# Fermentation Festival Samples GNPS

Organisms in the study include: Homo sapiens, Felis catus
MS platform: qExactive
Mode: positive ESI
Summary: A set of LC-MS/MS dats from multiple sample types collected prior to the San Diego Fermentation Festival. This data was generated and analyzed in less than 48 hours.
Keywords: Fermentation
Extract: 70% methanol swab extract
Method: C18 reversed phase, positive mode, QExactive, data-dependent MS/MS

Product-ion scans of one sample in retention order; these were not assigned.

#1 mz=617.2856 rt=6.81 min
- 431.1067: 100
- 269.1349: 84
- 561.2404: 57
- 487.1702: 50
- 317.1709: 46
- 319.1874: 19
- 505.1741: 16
- 105.0703: 15
- 175.1472: 12
- 106.0797: 10

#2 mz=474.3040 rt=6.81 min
- 169.0130: 100
- 197.0079: 73
- 151.0024: 17
- 225.0758: 16
- 253.0708: 8
- 215.0188: 7
- 281.1375: 6
- 109.1014: 4

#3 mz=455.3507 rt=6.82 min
- 437.3408: 100
- 455.3521: 63
- 419.3319: 10
- 109.1014: 9
- 121.1010: 8
- 123.1169: 7
- 135.1168: 6
- 107.0857: 6
- 149.1321: 5
- 147.1164: 5

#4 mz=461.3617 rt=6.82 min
- 109.1015: 100
- 397.3478: 77
- 443.3510: 76
- 133.1011: 67
- 107.0858: 64
- 121.1011: 62
- 149.1325: 58
- 135.1171: 56
- 123.1169: 54
- 147.1167: 50

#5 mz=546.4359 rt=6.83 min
- 154.0861: 100
- 172.0965: 71
- 510.4139: 57
- 137.0596: 36
- 190.1071: 30
- 528.4249: 29
- 142.0861: 28
- 155.0700: 20
- 136.0756: 18
- 492.4026: 11

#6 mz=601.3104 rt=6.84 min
- 315.0963: 100
- 499.2422: 69
- 601.3088: 65
- 259.0339: 42
- 527.2376: 32
- 545.2492: 25
- 179.0677: 19
- 471.1748: 17
- 443.1801: 16
- 501.2537: 10

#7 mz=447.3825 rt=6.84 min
- 393.3510: 100
- 411.3621: 79
- 121.1013: 38
- 109.1014: 32
- 147.1166: 25
- 135.1168: 25
- 429.3759: 25
- 159.1165: 25
- 107.0858: 19
- 253.1943: 18

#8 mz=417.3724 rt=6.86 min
- 399.3621: 100
- 381.3520: 51
- 159.1166: 34
- 109.1015: 18
- 213.1636: 16
- 173.1322: 15
- 201.1634: 14
- 187.1477: 14
- 135.1168: 13
- 133.1015: 13

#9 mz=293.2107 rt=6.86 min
- 151.1117: 100
- 293.2103: 44
- 163.1115: 28
- 223.1322: 23
- 275.2001: 21
- 149.0961: 17
- 119.0857: 15
- 177.1265: 14
- 109.1015: 12
- 107.0859: 12

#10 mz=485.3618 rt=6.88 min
- 137.1324: 100
- 425.3405: 50
- 123.1169: 48
- 109.1014: 44
- 485.3635: 39
- 245.1533: 23
- 201.1636: 20
- 161.1323: 18
- 247.1686: 17
- 191.1791: 17

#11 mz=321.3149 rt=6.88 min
- 321.3147: 100
- 109.1013: 69
- 135.1167: 58
- 303.3043: 56
- 123.1165: 53
- 111.1169: 52
- 121.1015: 45
- 149.1321: 38
- 137.1321: 28
- 107.0857: 24

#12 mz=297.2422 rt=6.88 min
- 109.1014: 100
- 121.1010: 94
- 107.0860: 72
- 135.1167: 71
- 183.1369: 60
- 256.2635: 49
- 149.1322: 44
- 173.1327: 40
- 169.1218: 32
- 123.1165: 30

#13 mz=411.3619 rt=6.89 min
- 411.3640: 100
- 393.3497: 44
- 109.1014: 29
- 121.1014: 22
- 135.1167: 20
- 161.1321: 19
- 123.1167: 19
- 159.1167: 18
- 107.0857: 18
- 133.1011: 15

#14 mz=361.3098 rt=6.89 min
- 161.1323: 100
- 109.1013: 79
- 133.1009: 62
- 147.1166: 61
- 135.1167: 58
- 107.0858: 58
- 121.1013: 52
- 301.2881: 50
- 189.1632: 44
- 175.1481: 44

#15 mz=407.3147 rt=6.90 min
- 389.3043: 100
- 109.1012: 98
- 135.1165: 95
- 161.1321: 91
- 121.1011: 87
- 133.1012: 81
- 107.0857: 78
- 221.1532: 73
- 123.1170: 64
- 147.1168: 64

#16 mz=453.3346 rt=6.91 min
- 453.3362: 100
- 435.3252: 79
- 407.3303: 30
- 297.1843: 16
- 203.1792: 14
- 109.1014: 10
- 119.0856: 8
- 121.1013: 8
- 191.1792: 8
- 133.1012: 7

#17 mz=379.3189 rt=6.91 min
- 161.1322: 100
- 109.1014: 89
- 301.2882: 83
- 221.1534: 71
- 133.1011: 69
- 361.3100: 68
- 121.1013: 67
- 189.1636: 65
- 107.0858: 65
- 147.1166: 59

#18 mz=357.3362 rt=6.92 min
- 135.1168: 100
- 121.1013: 80
- 149.1323: 76
- 109.1014: 61
- 163.1479: 57
- 107.0858: 51
- 139.1116: 45
- 125.0962: 41
- 111.1170: 40
- 177.1636: 39

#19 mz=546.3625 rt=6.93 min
- 251.0545: 100
- 223.0597: 35
- 269.0650: 27
- 207.0648: 23
- 279.1222: 12
- 179.0700: 11
- 177.0544: 9
- 205.0493: 9
- 325.1276: 8
- 307.1169: 8

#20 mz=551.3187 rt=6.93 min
- 551.3168: 100
- 449.2498: 29
- 477.2451: 20
- 451.2657: 9
- 313.2042: 7
- 495.2549: 6
- 331.2148: 5
- 351.2145: 3
- 421.1825: 3
- 393.1877: 2

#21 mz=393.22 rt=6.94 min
- 329.1767: 100
- 347.1872: 55
- 327.1611: 29
- 309.1505: 27
- 311.1654: 16
- 307.1349: 10
- 365.1978: 5
- 325.1460: 3

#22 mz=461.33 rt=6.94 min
- 461.3353: 100
- 401.3041: 70
- 261.1478: 69
- 383.2929: 67
- 415.3172: 61
- 109.1014: 60
- 243.1377: 60
- 443.3089: 54
- 189.0908: 52
- 285.1841: 45

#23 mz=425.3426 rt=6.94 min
- 425.3426: 100
- 109.1014: 62
- 121.1012: 48
- 407.3286: 46
- 183.1380: 39
- 133.1010: 37
- 383.3309: 36
- 135.1167: 36
- 107.0857: 33
- 123.1168: 29

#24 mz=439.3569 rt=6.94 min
- 421.3477: 100
- 109.1013: 35
- 161.1322: 33
- 121.1012: 32
- 175.1478: 31
- 386.3128: 30
- 403.3351: 30
- 189.1634: 26
- 219.1739: 24
- 439.3616: 23

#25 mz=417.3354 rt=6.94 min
- 135.1167: 100
- 399.3237: 64
- 417.3359: 63
- 275.2730: 58
- 121.1012: 45
- 149.1323: 43
- 299.2724: 40
- 163.1479: 39
- 109.1013: 39
- 107.0858: 35

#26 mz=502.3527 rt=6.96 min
- 443.3155: 100
- 485.3247: 96
- 415.3198: 76
- 401.3045: 63
- 439.3200: 60
- 502.3600: 59
- 193.0858: 50
- 109.1014: 49
- 397.3070: 37
- 221.1899: 37

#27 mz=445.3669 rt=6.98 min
- 427.3564: 100
- 191.1064: 83
- 409.3462: 61
- 287.2000: 61
- 175.1116: 34
- 109.1015: 29
- 107.0859: 20
- 247.2416: 18
- 391.3344: 17
- 123.1167: 17

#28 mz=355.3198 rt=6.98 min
- 109.1014: 100
- 123.1169: 54
- 111.1171: 52
- 135.1167: 29
- 319.2988: 22
- 149.1324: 20
- 137.1326: 20
- 301.2874: 17
- 121.1012: 17
- 151.1480: 14

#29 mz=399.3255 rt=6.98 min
- 135.1167: 100
- 399.3257: 79
- 109.1014: 77
- 121.1012: 70
- 147.1167: 56
- 107.0857: 50
- 203.1790: 47
- 149.1323: 44
- 195.1377: 37
- 123.1169: 37

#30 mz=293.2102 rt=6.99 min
- 151.1116: 100
- 293.2114: 38
- 163.1113: 19
- 223.1327: 19
- 275.1998: 16
- 149.0959: 16
- 177.1268: 12
- 109.1013: 8
- 119.0859: 8
- 145.1009: 7

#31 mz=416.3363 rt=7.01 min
- 125.0597: 100
- 143.0701: 67
- 109.1014: 15
- 239.2365: 14
- 115.0755: 8
- 123.1168: 8
- 137.1322: 4
- 113.0599: 4
- 111.1170: 3

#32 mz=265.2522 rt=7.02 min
- 265.2519: 100
- 247.2415: 64
- 135.1167: 56
- 121.1012: 48
- 109.1013: 45
- 149.1323: 35
- 111.1170: 27
- 107.0857: 24
- 163.1479: 23
- 123.1168: 20

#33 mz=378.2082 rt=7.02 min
- 355.1923: 100
- 337.1817: 96
- 335.1660: 82
- 353.1768: 13
- 333.1508: 11
- 257.0826: 4

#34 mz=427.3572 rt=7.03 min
- 427.3614: 100
- 191.1791: 66
- 109.1014: 58
- 121.1013: 55
- 409.3470: 53
- 217.1947: 48
- 135.1167: 42
- 147.1167: 42
- 107.0857: 41
- 123.1169: 39

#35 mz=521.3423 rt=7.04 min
- 521.3393: 100
- 209.0781: 20
- 310.2816: 13
- 309.2779: 5
- 503.3306: 3
- 265.1044: 2
- 447.3457: 2
- 313.2730: 2
- 480.3536: 2
- 475.3267: 1

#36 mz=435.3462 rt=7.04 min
- 435.3474: 100
- 109.1014: 50
- 399.3237: 44
- 143.0699: 29
- 121.1014: 19
- 207.0989: 17
- 417.3347: 17
- 135.1166: 17
- 123.1167: 14
- 133.1012: 13

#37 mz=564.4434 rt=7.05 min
- 309.2780: 100
- 207.1354: 14
- 215.1268: 13
- 208.1397: 7
- 133.0857: 6

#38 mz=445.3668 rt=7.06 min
- 409.3458: 100
- 269.1894: 85
- 427.3568: 69
- 107.0857: 59
- 109.1014: 58
- 173.0959: 51
- 111.1171: 43
- 123.0805: 42
- 149.1322: 38
- 121.1013: 37

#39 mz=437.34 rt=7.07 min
- 324.2805: 100
- 109.1015: 20
- 123.1170: 18
- 419.3308: 13
- 147.1170: 11
- 299.2000: 11
- 137.1324: 10
- 121.1013: 10
- 133.1009: 10
- 171.1163: 9

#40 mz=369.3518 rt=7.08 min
- 147.1167: 100
- 369.3510: 89
- 161.1322: 78
- 135.1167: 60
- 109.1014: 51
- 149.1324: 29
- 175.1478: 28
- 215.1789: 26
- 133.1011: 25
- 123.1169: 25

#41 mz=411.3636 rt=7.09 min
- 411.3642: 100
- 393.3533: 18
- 109.1014: 16
- 157.1011: 13
- 135.1166: 12
- 147.1165: 12
- 159.1168: 11
- 121.1014: 11
- 107.0858: 10
- 161.1322: 10

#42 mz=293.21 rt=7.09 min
- 151.1115: 100
- 163.1115: 98
- 293.2128: 82
- 223.1324: 73
- 275.2001: 55
- 149.0961: 54
- 145.1008: 33
- 109.1016: 31
- 205.1213: 31
- 123.0802: 26

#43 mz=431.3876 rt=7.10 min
- 413.3777: 100
- 395.3670: 50
- 159.1166: 35
- 161.1322: 14
- 135.1167: 14
- 147.1166: 14
- 109.1014: 14
- 133.1011: 14
- 201.1634: 14
- 213.1633: 14

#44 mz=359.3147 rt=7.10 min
- 341.3048: 100
- 109.1013: 100
- 123.1169: 43
- 111.1171: 33
- 137.1322: 22
- 285.2787: 19
- 267.2690: 6
- 121.1006: 5
- 173.1327: 5
- 125.1326: 4

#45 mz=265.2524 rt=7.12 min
- 265.2520: 100
- 135.1167: 60
- 247.2413: 58
- 121.1012: 51
- 109.1013: 49
- 149.1323: 36
- 111.1170: 24
- 163.1477: 22
- 123.1168: 22
- 107.0858: 21

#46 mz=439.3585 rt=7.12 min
- 439.3596: 100
- 109.1014: 79
- 121.1012: 66
- 119.0856: 62
- 235.1689: 48
- 173.1323: 46
- 123.1168: 46
- 421.3479: 40
- 191.1792: 36
- 175.1480: 34

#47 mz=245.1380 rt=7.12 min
- 125.0961: 100
- 189.1120: 69
- 245.1375: 37
- 107.0856: 24
- 171.1015: 20
- 227.1786: 13
- 153.0907: 8
- 135.0803: 8
- 121.1012: 6
- 109.1016: 5

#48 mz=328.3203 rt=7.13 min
- 111.1170: 100
- 121.1012: 64
- 135.1168: 60
- 109.1013: 48
- 114.0917: 47
- 310.3096: 45
- 111.0806: 45
- 149.1326: 40
- 100.0760: 37
- 107.0859: 35

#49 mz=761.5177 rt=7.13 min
- 184.0731: 100
- 411.3613: 64
- 429.3720: 57
- 189.1118: 22
- 185.0770: 13
- 125.0958: 13
- 171.1014: 6
- 109.0287: 5
- 127.0388: 5

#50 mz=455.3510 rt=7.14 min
- 137.1323: 100
- 187.1479: 70
- 191.1791: 51
- 395.3304: 46
- 109.1013: 42
- 437.3403: 40
- 123.1168: 40
- 455.3528: 31
- 377.3195: 31
- 215.1427: 30

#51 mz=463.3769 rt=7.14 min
- 427.3572: 100
- 191.1066: 77
- 121.1011: 74
- 445.3679: 65
- 107.0858: 65
- 109.1014: 64
- 147.1168: 62
- 123.1169: 60
- 149.1324: 60
- 161.1320: 56

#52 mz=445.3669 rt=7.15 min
- 109.1014: 100
- 427.3563: 97
- 107.0858: 73
- 409.3461: 66
- 135.1168: 55
- 147.1166: 55
- 121.1012: 54
- 111.0807: 53
- 149.1322: 52
- 145.1010: 49

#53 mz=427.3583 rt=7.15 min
- 427.3571: 100
- 177.1636: 40
- 109.1014: 33
- 409.3466: 29
- 121.1012: 26
- 111.0806: 25
- 107.0857: 19
- 135.1167: 18
- 203.1793: 18
- 191.1792: 16

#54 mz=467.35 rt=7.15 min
- 187.1479: 100
- 175.1480: 76
- 201.1635: 70
- 467.3495: 56
- 269.2259: 54
- 109.1014: 37
- 151.1116: 35
- 189.1636: 27
- 123.1169: 23
- 407.3304: 22

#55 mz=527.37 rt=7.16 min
- 187.1479: 100
- 175.1479: 74
- 151.1116: 67
- 201.1635: 61
- 269.2258: 59
- 109.1014: 32
- 189.1636: 27
- 123.1169: 26
- 407.3305: 20
- 215.1790: 16

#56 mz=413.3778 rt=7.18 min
- 395.3693: 100
- 159.1166: 52
- 109.1014: 30
- 135.1168: 25
- 213.1634: 24
- 161.1323: 24
- 107.0857: 23
- 133.1011: 23
- 147.1163: 22
- 173.1323: 22

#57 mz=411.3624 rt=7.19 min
- 411.3623: 100
- 393.3510: 44
- 159.1167: 21
- 157.1010: 18
- 109.1015: 17
- 135.1167: 13
- 147.1165: 13
- 145.1008: 12
- 161.1322: 12
- 121.1012: 11

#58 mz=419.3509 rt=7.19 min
- 273.2570: 100
- 105.0701: 69
- 133.1012: 67
- 161.1322: 43
- 147.1164: 39
- 135.1169: 34
- 109.1015: 34
- 119.0858: 31
- 145.1010: 31
- 175.1481: 31

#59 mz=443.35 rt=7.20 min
- 425.3404: 100
- 109.1014: 49
- 443.3499: 40
- 383.3318: 38
- 340.2756: 34
- 407.3282: 32
- 121.1014: 32
- 135.1166: 31
- 339.2664: 30
- 149.1325: 30

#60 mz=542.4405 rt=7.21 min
- 158.0809: 100
- 140.0704: 70
- 524.4301: 39
- 176.0914: 31
- 542.4410: 22
- 141.0546: 13
- 506.4197: 9
- 128.0706: 9
- 123.0441: 6
- 123.0803: 5

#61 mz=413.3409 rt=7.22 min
- 275.2729: 100
- 135.1168: 88
- 163.1479: 47
- 121.1012: 32
- 177.1637: 28
- 149.1324: 26
- 109.1014: 22
- 107.0857: 19
- 413.3392: 19
- 395.3706: 16

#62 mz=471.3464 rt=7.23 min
- 231.2104: 100
- 471.3451: 78
- 121.1012: 41
- 109.1015: 35
- 161.1322: 30
- 149.1324: 30
- 123.1166: 27
- 147.1169: 27
- 107.0856: 27
- 425.3366: 26

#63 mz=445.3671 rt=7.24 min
- 427.3562: 100
- 445.3676: 74
- 409.3459: 57
- 269.1896: 32
- 109.1013: 30
- 391.3352: 29
- 145.1011: 27
- 159.1164: 24
- 173.0957: 24
- 381.3513: 22

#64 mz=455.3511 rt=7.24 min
- 437.3406: 100
- 455.3481: 65
- 395.3305: 26
- 109.1015: 16
- 217.1586: 14
- 121.1012: 11
- 123.1167: 8
- 149.1323: 8
- 147.1167: 8
- 137.1325: 8

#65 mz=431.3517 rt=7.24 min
- 275.2729: 100
- 135.1167: 54
- 163.1479: 31
- 413.3372: 30
- 121.1013: 26
- 109.1014: 23
- 149.1323: 21
- 177.1636: 20
- 107.0857: 17
- 287.2003: 17

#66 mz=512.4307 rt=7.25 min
- 138.0912: 100
- 156.1017: 79
- 494.4199: 52
- 512.4338: 37
- 174.1124: 31
- 126.0914: 23
- 139.0753: 19
- 110.0968: 13
- 120.0809: 12
- 121.0648: 9

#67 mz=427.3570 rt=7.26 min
- 109.1014: 100
- 427.3577: 84
- 205.1948: 82
- 121.1012: 58
- 149.1323: 41
- 135.1167: 32
- 203.1792: 31
- 107.0857: 31
- 217.1948: 30
- 123.1169: 28

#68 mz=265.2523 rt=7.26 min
- 265.2522: 100
- 247.2416: 78
- 121.1013: 71
- 135.1168: 65
- 109.1014: 62
- 149.1324: 46
- 111.1171: 43
- 107.0859: 32
- 163.1477: 30
- 123.1167: 23

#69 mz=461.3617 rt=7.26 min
- 461.3561: 100
- 397.3466: 61
- 415.3546: 39
- 107.0856: 30
- 379.3359: 30
- 153.0908: 27
- 109.1014: 25
- 425.3406: 24
- 121.1012: 22
- 135.1165: 20

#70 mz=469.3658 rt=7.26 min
- 203.1792: 100
- 175.1481: 86
- 201.1635: 86
- 187.1479: 82
- 189.1635: 82
- 133.1012: 43
- 119.0856: 37
- 147.1167: 33
- 121.1013: 32
- 391.3349: 30

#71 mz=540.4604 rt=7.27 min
- 138.0912: 100
- 156.1015: 67
- 522.4523: 42
- 540.4663: 29
- 174.1125: 26
- 126.0911: 24
- 139.0750: 16
- 121.0648: 13
- 110.0969: 6
- 133.0856: 5

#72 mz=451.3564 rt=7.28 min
- 201.1635: 100
- 187.1479: 89
- 391.3352: 62
- 203.1792: 52
- 109.1014: 38
- 215.1790: 33
- 121.1012: 33
- 175.1479: 32
- 241.1947: 31
- 137.1323: 30

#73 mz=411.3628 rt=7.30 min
- 411.3621: 100
- 393.3528: 47
- 159.1167: 37
- 161.1322: 30
- 109.1013: 29
- 173.1322: 25
- 147.1168: 24
- 123.1168: 22
- 133.1011: 21
- 157.1011: 20

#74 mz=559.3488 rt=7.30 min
- 171.0285: 100
- 227.0908: 13
- 243.0125: 11
- 349.2696: 9
- 199.0237: 7
- 169.0127: 4
- 233.1141: 4

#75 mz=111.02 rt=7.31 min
- 102.9568: 100

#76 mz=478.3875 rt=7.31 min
- 153.0908: 100
- 415.3563: 53
- 443.3516: 20
- 397.3455: 14
- 275.2729: 9
- 425.3381: 6
- 179.1062: 6
- 461.3623: 6
- 401.3407: 5
- 135.1164: 4

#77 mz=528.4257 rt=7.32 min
- 154.0861: 100
- 172.0964: 57
- 142.0862: 30
- 510.4170: 25
- 190.1072: 23
- 137.0597: 20
- 136.0755: 20
- 528.4257: 18
- 109.0650: 12
- 191.1065: 11

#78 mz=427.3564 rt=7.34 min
- 427.3616: 100
- 409.3469: 23
- 381.3512: 17
- 109.1014: 15
- 159.1166: 11
- 147.1166: 10
- 107.0857: 10
- 121.1012: 9
- 391.3354: 9
- 135.1167: 9

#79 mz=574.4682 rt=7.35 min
- 154.0860: 100
- 172.0966: 79
- 538.4457: 57
- 137.0596: 40
- 190.1071: 38
- 556.4558: 35
- 142.0861: 29
- 136.0755: 23
- 155.0701: 20
- 520.4348: 14

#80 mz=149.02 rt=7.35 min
- 149.0232: 100
- 105.0337: 63
- 121.0286: 16
- 121.1011: 4
- 111.0443: 3
- 107.0859: 2

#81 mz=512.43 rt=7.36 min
- 138.0912: 100
- 156.1017: 65
- 494.4194: 50
- 512.4368: 31
- 174.1123: 26
- 126.0913: 25
- 139.0754: 16
- 154.0859: 13
- 110.0967: 11
- 120.0807: 9

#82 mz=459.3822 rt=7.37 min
- 189.1635: 100
- 441.3719: 82
- 203.1792: 68
- 133.1010: 52
- 109.1014: 52
- 147.1166: 45
- 193.1222: 38
- 123.1169: 37
- 287.2358: 34
- 249.1844: 34

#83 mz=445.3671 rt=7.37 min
- 427.3559: 100
- 381.3511: 71
- 147.1166: 65
- 409.3459: 59
- 109.1015: 58
- 123.1166: 35
- 145.1011: 32
- 241.1940: 31
- 149.1323: 31
- 191.1064: 29

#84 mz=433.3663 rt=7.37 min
- 415.3561: 100
- 107.0858: 68
- 397.3463: 60
- 379.3350: 48
- 369.3512: 33
- 109.1012: 32
- 135.1165: 29
- 139.0750: 27
- 121.1013: 27
- 133.1015: 26

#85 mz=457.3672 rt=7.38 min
- 439.3563: 100
- 411.3614: 44
- 243.2103: 37
- 137.1323: 29
- 301.2156: 24
- 175.1479: 16
- 393.3510: 14
- 303.2311: 14
- 123.1168: 14
- 421.3455: 12

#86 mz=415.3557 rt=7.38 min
- 415.3574: 100
- 397.3459: 97
- 107.0857: 91
- 379.3351: 64
- 109.1014: 52
- 135.1167: 39
- 149.1321: 31
- 369.3516: 29
- 145.1007: 29
- 133.1012: 28

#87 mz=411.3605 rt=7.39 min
- 411.3635: 100
- 393.3525: 35
- 109.1015: 30
- 157.1010: 29
- 109.0651: 24
- 159.1169: 19
- 161.1323: 16
- 253.1941: 16
- 123.1169: 14
- 135.1172: 14

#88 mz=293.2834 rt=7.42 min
- 135.1167: 100
- 151.1116: 30
- 149.1324: 28
- 121.1013: 27
- 163.1478: 26
- 107.0859: 26
- 109.1012: 20
- 177.1636: 13
- 123.1173: 11
- 293.2826: 10

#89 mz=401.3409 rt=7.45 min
- 401.3407: 100
- 383.3298: 32
- 365.3208: 14
- 109.1014: 13
- 325.2894: 11
- 175.1111: 10
- 135.1169: 9
- 291.2676: 8
- 159.1169: 6
- 185.1323: 6

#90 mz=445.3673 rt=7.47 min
- 287.1999: 100
- 427.3562: 92
- 409.3456: 68
- 269.1895: 62
- 109.1013: 60
- 107.0857: 48
- 145.1010: 47
- 121.1012: 46
- 251.1791: 44
- 273.1844: 41

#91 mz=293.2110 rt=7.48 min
- 151.1115: 100
- 293.2110: 41
- 163.1114: 21
- 149.0956: 20
- 275.1997: 18
- 223.1325: 13
- 177.1272: 13
- 165.1271: 12
- 135.1166: 11
- 179.1428: 11

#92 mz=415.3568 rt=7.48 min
- 397.3459: 100
- 415.3558: 89
- 379.3362: 61
- 121.0649: 43
- 109.1014: 34
- 123.1168: 25
- 157.1011: 25
- 147.1169: 24
- 159.1162: 24
- 135.1165: 23

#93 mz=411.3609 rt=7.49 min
- 411.3632: 100
- 393.3520: 62
- 109.1014: 34
- 159.1170: 27
- 123.1170: 23
- 253.1945: 23
- 147.1166: 23
- 157.1011: 22
- 161.1321: 21
- 109.0651: 20

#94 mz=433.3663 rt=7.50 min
- 415.3562: 100
- 121.0648: 51
- 397.3457: 43
- 355.3353: 24
- 161.0955: 20
- 357.3141: 20
- 339.3036: 19
- 109.1013: 18
- 173.1318: 18
- 379.3347: 17

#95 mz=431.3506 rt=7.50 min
- 413.3394: 100
- 275.2728: 41
- 273.1845: 40
- 177.0907: 34
- 109.1013: 27
- 259.1691: 26
- 145.1008: 25
- 135.1166: 22
- 107.0858: 21
- 159.1166: 19

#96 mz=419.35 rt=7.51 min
- 401.3413: 100
- 273.2568: 70
- 133.1012: 54
- 179.1064: 54
- 261.1843: 53
- 109.1014: 53
- 105.0701: 43
- 121.1012: 40
- 119.0855: 40
- 135.1168: 37

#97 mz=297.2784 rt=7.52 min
- 135.1168: 100
- 121.1013: 90
- 109.1014: 80
- 149.1323: 75
- 107.0856: 61
- 163.1478: 48
- 123.1166: 41
- 139.1116: 37
- 153.1275: 36
- 125.0962: 35

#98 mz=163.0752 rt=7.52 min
- 105.0337: 100
- 163.0751: 45
- 121.0648: 6
- 145.0646: 6
- 107.0857: 6
- 139.9819: 4
- 121.1015: 4

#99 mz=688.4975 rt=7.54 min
- 227.1273: 100
- 189.1118: 67
- 397.2212: 42
- 125.0961: 40
- 483.3668: 34
- 171.1011: 20
- 415.2317: 17
- 245.1376: 11
- 153.0907: 8
- 653.4620: 6

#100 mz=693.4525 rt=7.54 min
- 693.4528: 100
- 505.3489: 43
- 211.0938: 23
- 437.2135: 21
- 227.1273: 12
- 483.3669: 6
- 249.1095: 4
- 189.1119: 4
- 125.0960: 3
- 193.0834: 2
